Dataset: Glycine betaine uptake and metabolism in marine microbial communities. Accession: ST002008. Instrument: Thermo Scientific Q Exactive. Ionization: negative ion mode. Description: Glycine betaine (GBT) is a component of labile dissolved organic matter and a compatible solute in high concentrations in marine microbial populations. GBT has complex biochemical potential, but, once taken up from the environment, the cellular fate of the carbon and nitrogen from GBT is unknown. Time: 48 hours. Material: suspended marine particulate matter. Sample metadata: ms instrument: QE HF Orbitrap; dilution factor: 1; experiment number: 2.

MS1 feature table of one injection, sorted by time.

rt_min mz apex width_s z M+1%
10.41 72.992 9.6e4 9 - -
10.42 199.170 1.3e5 16 - -
10.44 101.023 1.1e5 4 - -
10.45 181.071 6.1e5 15 - -
10.45 61.027 3.1e5 53 - -
10.45 129.091 1.5e5 91 - -
10.45 115.003 7.9e4 13 - -
10.47 275.075 3.4e5 15 - -
10.47 289.070 3.0e5 13 - -
10.47 165.040 2.2e5 19 - -
10.47 297.057 1.4e5 10 - -
10.48 145.051 5.1e5 5 - -
10.48 120.056 4.1e5 9 - -
10.48 121.051 4.0e5 8 - -
10.48 171.067 3.3e5 12 - -
10.48 118.040 3.3e5 5 - -
10.48 133.051 3.2e5 5 - -
10.48 148.051 2.9e5 3 - -
10.48 163.062 2.4e5 5 - -
10.48 89.023 9.6e4 5 - -
10.52 80.916 3.0e5 7 - -
10.52 60.957 2.7e5 14 - -
10.52 122.968 2.5e5 5 - -
10.52 189.077 2.4e5 18 - -
10.52 63.999 1.5e5 5 - -
10.52 315.055 1.0e5 5 - -
10.56 114.935 2.2e5 13 - -
10.56 205.159 2.0e5 54 - -
10.56 117.018 1.3e5 29 - -
10.56 81.045 1.1e5 9 - -
10.59 162.959 2.1e5 30 - -
10.61 246.930 1.9e5 14 - -
10.61 68.013 1.8e5 6 - -
10.61 63.999 1.3e5 14 - -
10.62 404.559 1.8e5 8 - -
10.62 95.024 1.6e5 11 - -
10.64 254.698 1.6e5 14 - -
10.65 227.868 2.3e5 18 - -
10.65 60.974 1.7e5 16 - -
10.65 85.028 1.4e5 8 - -
10.65 125.899 1.2e5 5 - -
10.67 155.946 1.3e5 13 - -
10.67 78.918 1.1e5 23 - -
10.70 95.979 6.0e5 27 - -
10.70 228.932 1.4e5 31 - -
10.70 346.873 1.1e5 16 - -
10.71 174.954 2.5e5 13 - -
10.73 61.004 3.1e5 20 - -
10.73 61.036 2.5e5 15 - -
10.73 293.176 1.7e5 49 - -
10.73 72.008 1.4e5 63 - -
10.73 157.012 1.2e5 13 - -
10.74 145.051 6.9e5 6 - -
10.74 90.970 4.9e5 99 - -
10.74 91.029 4.9e5 12 - -
10.74 68.013 4.6e5 9 - -
10.74 82.040 4.6e5 6 - -
10.74 163.062 4.3e5 7 - -
10.74 136.051 4.0e5 9 - -
10.74 92.024 4.0e5 8 - -
10.74 82.029 3.7e5 6 - -
10.74 186.078 3.0e5 6 - -
10.74 123.055 3.0e5 12 - -
10.74 232.925 3.0e5 14 - -
10.74 120.056 2.9e5 13 - -
10.74 131.035 2.8e5 10 - -
10.74 157.051 2.7e5 12 - -
10.74 150.066 2.4e5 14 - -
10.74 114.935 2.3e5 11 - -
10.74 111.055 2.2e5 17 - -
10.74 95.024 2.1e5 10 - -
10.74 107.024 1.9e5 8 - -
10.74 97.040 1.8e5 9 - -
10.74 162.067 1.6e5 14 - -
10.74 194.940 1.6e5 14 - -
10.74 134.960 1.6e5 22 - -
10.74 108.019 1.5e5 6 - -
10.74 310.902 1.4e5 8 - -
10.74 96.984 1.3e5 9 - -
10.76 96.976 4.0e5 23 - -
10.76 159.066 2.6e5 11 - -
10.76 187.061 2.0e5 25 - -
10.76 199.170 1.3e5 5 - -
10.77 173.957 3.3e5 23 - -
10.77 227.866 2.4e5 29 - -
10.79 65.013 4.7e5 6 - -
10.79 99.019 2.1e5 16 - -
10.79 102.055 1.7e5 51 - -
10.79 81.045 1.4e5 7 - -
10.80 194.905 5.3e5 31 - -
10.80 208.934 2.0e5 16 - -
10.80 132.983 1.1e5 6 - -
10.82 114.019 2.3e5 15 - -
10.85 91.021 2.9e5 189 - -
10.85 195.051 1.3e5 16 - -
10.87 188.939 1.1e5 13 - -
10.88 404.559 1.4e5 9 - -
10.88 227.863 1.3e5 7 - -
10.90 61.027 3.2e5 25 - -
10.90 60.957 2.4e5 9 - -
